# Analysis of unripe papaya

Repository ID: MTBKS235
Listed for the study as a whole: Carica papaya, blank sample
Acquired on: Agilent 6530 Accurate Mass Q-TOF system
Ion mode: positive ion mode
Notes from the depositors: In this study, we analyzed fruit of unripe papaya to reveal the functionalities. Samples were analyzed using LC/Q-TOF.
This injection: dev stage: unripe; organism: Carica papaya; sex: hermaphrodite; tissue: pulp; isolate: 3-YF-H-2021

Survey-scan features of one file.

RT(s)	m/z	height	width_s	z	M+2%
1178	107.070	2.5e4	17	-	-
1187	241.201	4.4e3	5	2	-
1208	207.157	6.6e3	9	-	-
1240	163.117	6.5e3	2	-	-
1241	183.100	4.2e3	5	-	-
1241	127.060	6.9e3	2	-	-
1243	127.015	4.1e3	2	-	-
1262	171.147	6.9e3	15	-	-
1265	186.220	1.1e4	8	1	-
1272	127.071	9.1e3	503	-	-
1277	127.023	4.9e3	510	-	-
1321	188.199	8.1e3	5	1	-
1324	175.095	4.7e3	12	-	-
1325	143.069	4.3e3	14	1	-
1373	244.189	8.8e3	5	-	-
1373	226.178	5.4e3	5	1	-
1410	191.163	1.3e4	7	1	-
1410	115.111	4.4e3	7	-	-
1410	59.050	5.1e3	7	-	-
1422	221.137	4.3e3	6	-	-
1424	115.075	4.7e3	6	-	-
1442	164.077	8.7e3	13	-	-
1443	163.074	7.6e4	13	-	-
1456	261.108	5.8e4	9	-	-
1456	270.168	9.0e3	11	-	-
1456	239.126	2.6e5	7	1	2
1456	163.074	2.0e5	7	1	1
1456	59.050	2.3e4	7	-	-
1456	277.082	1.2e4	9	1	11
1457	117.090	2.7e4	7	1	-
1457	262.111	8.9e3	9	-	-
1464	222.168	8.5e3	7	-	-
1464	87.044	1.4e4	7	1	-
1465	205.142	3.5e4	7	1	-
1483	163.129	5.2e3	50	-	-
1487	228.194	3.0e4	16	-	-
1487	274.272	1.8e4	5	1	3
1488	229.197	5.2e3	15	-	-
1494	192.137	4.6e3	5	-	-
1499	237.111	6.7e3	6	-	-
1519	223.064	5.2e3	5	-	-
1520	158.153	1.8e4	6	1	-
1521	115.075	1.2e4	6	1	-
1521	254.137	4.7e3	6	-	-
1521	237.111	2.1e4	6	1	-
1522	272.257	4.1e3	6	-	-
1526	239.127	9.2e3	41	-	-
1526	163.132	4.7e3	4	-	-
1529	249.204	6.0e3	8	-	-
1532	219.186	1.3e4	6	1	-
1551	261.108	4.2e3	26	-	-
1555	127.072	8.2e3	40	-	-
1559	163.130	4.7e3	46	-	-
1564	214.251	4.1e3	7	1	-
1566	446.234	6.3e3	6	1	-
1566	409.160	1.4e4	6	1	-
1566	419.223	1.2e4	7	1	-
1566	105.069	6.4e3	5	1	-
1566	369.167	4.5e3	5	-	-
1566	388.181	6.3e4	5	1	-
1566	267.121	1.1e4	6	1	-
1567	445.231	2.1e4	6	-	-
1567	121.064	7.3e3	6	-	-
1567	387.179	2.6e5	6	-	-
1567	404.205	2.6e5	6	1	4
1567	425.134	2.3e4	6	1	-
1567	281.100	4.1e3	6	1	-
1567	418.220	4.5e4	6	-	-
1567	431.214	5.9e3	6	-	-
1567	432.232	4.9e3	7	-	-
1568	513.243	7.9e3	7	1	-
1569	178.121	5.8e3	5	-	-
1573	110.008	7.2e3	1	-	-
1575	387.178	1.1e4	4	1	-
1585	163.131	4.7e3	44	-	-
1593	127.023	4.0e3	140	-	-
1594	387.178	1.1e4	5	1	7
1600	110.008	7.6e3	211	-	-
1609	151.034	4.5e3	41	-	-
1611	922.010	3.6e4	2	1	4
1615	149.022	4.6e3	2	-	-
1617	177.055	1.1e4	5	-	-
1617	149.024	6.6e3	5	1	-
1617	223.096	5.2e3	6	-	-
1621	387.180	7.7e3	12	1	7
1624	302.304	1.4e4	5	1	-
1628	151.034	4.6e3	173	-	-
1633	329.003	1.3e4	7	1	36
1633	327.006	1.3e4	7	-	-
1649	127.072	8.9e3	309	-	-
1657	107.070	6.0e3	6	-	-
1658	219.194	1.0e4	6	-	-
1665	520.336	8.5e3	5	1	10
1665	415.209	1.8e4	5	1	6
1665	432.235	1.7e4	5	1	-
1665	446.251	5.5e3	5	1	-
1679	111.116	6.6e3	7	1	-
1680	129.126	1.3e4	6	1	-
1687	520.337	6.4e4	5	1	6
1708	432.235	8.6e3	5	1	-
1708	446.251	4.1e3	4	1	-
1708	415.209	8.0e3	5	1	-
1717	111.116	2.0e4	6	-	-
1717	199.168	3.0e4	7	1	-
1718	285.153	4.5e3	7	1	21
1735	496.337	3.0e4	5	1	6
1736	231.157	1.5e4	6	1	-
1748	304.298	4.3e4	5	1	-
1753	297.081	4.9e3	6	1	22
1754	223.063	4.7e3	5	-	-
1758	922.010	4.2e4	1	-	-
1762	330.336	1.7e4	5	1	-
1764	922.010	4.7e3	1	-	-
1765	270.315	5.5e3	7	-	-
1767	515.367	6.0e3	7	-	-
1770	493.351	7.8e3	3	-	-
1771	493.357	8.7e3	2	2	-
1776	471.338	1.1e4	7	2	-
1778	522.352	1.5e4	6	-	-
1779	523.356	4.1e3	6	-	-
1780	163.131	4.8e3	166	1	-
1782	449.325	1.5e4	7	2	-
1786	922.010	4.9e3	2	-	-
1788	427.314	1.8e4	7	2	-
1788	267.160	1.0e4	6	1	-
1789	121.051	1.3e4	1	-	-
1793	792.565	4.1e3	6	1	14
1793	405.299	1.4e4	7	2	-
1799	748.538	7.7e3	7	-	-
1799	110.008	4.8e3	70	-	-
1805	418.293	4.6e3	6	-	-
1805	404.277	7.9e3	5	-	-
1805	337.214	4.5e3	6	1	-
1806	704.511	8.5e3	7	1	14
1812	660.485	8.4e3	7	1	12
1818	616.459	9.2e3	7	1	-
1820	402.355	1.0e4	6	1	-
1824	572.433	9.5e3	7	1	-
1826	207.172	5.9e3	7	-	-
1829	226.214	1.1e4	6	-	-
1831	528.407	1.2e4	7	1	8
1833	279.230	5.7e3	6	-	-
1833	267.171	6.6e3	6	1	-
1838	484.381	1.1e4	7	-	-
1844	440.355	1.1e4	7	-	-
1850	396.329	1.1e4	7	1	-
1850	327.076	8.9e3	6	-	-
1856	352.303	8.8e3	7	1	-
1858	308.277	6.1e3	7	-	-
1858	291.250	4.4e3	6	-	-
1860	247.224	5.2e3	7	-	-
1863	460.323	5.4e3	6	1	-
1869	452.319	1.8e5	6	1	4
1869	435.291	4.9e3	5	1	-
1869	332.329	1.2e4	6	-	-
1869	284.329	1.1e4	9	1	-
1874	295.224	5.4e3	6	-	-
1878	311.162	4.1e3	6	1	-
1890	295.224	6.5e3	5	1	-
1892	358.365	6.4e3	5	-	-
1898	298.178	6.7e3	5	1	-
1910	330.262	4.9e3	25	-	-
1912	465.279	5.6e3	8	1	-
1912	460.324	6.8e3	7	-	-
1915	163.130	5.6e3	259	-	-
1919	259.189	1.1e4	6	1	-
1920	326.374	5.1e3	2	1	-
1922	326.376	4.3e3	6	-	-
1925	390.110	4.5e3	6	-	-
1926	223.062	4.4e3	6	1	-
1926	371.099	2.3e4	5	1	24
1926	163.074	2.2e4	9	1	-
1926	389.109	1.2e4	6	-	-
1926	297.080	1.1e4	6	1	19
1926	360.178	5.7e3	6	-	-
1927	343.152	1.6e4	7	1	-
1927	374.193	5.5e3	8	-	-
1938	121.051	1.7e4	1	-	-
1938	922.010	1.3e4	1	1	-
1943	340.391	2.6e4	4	1	4
1944	430.386	8.6e3	6	1	8
1950	228.230	4.6e4	6	1	-
1952	273.183	1.0e4	6	1	-
1958	150.025	8.9e3	6	-	-
1959	149.022	1.0e5	6	-	-
1959	205.084	6.7e4	6	1	2
1959	280.160	3.5e4	7	1	-
1960	310.199	4.7e3	8	-	-
1960	301.139	6.9e3	8	1	-
1960	279.158	2.1e5	7	-	-
1961	317.113	4.2e3	6	1	-
1974	400.375	4.8e3	6	1	-
1974	360.359	4.1e3	6	1	-
1980	418.292	6.2e3	5	-	-
1985	312.360	2.7e4	8	1	-
1995	254.246	8.6e4	6	-	-
1996	255.249	1.5e4	6	1	-
1997	370.199	1.9e4	5	-	-
1998	371.203	4.8e3	6	1	-
2009	300.990	4.1e3	7	1	-
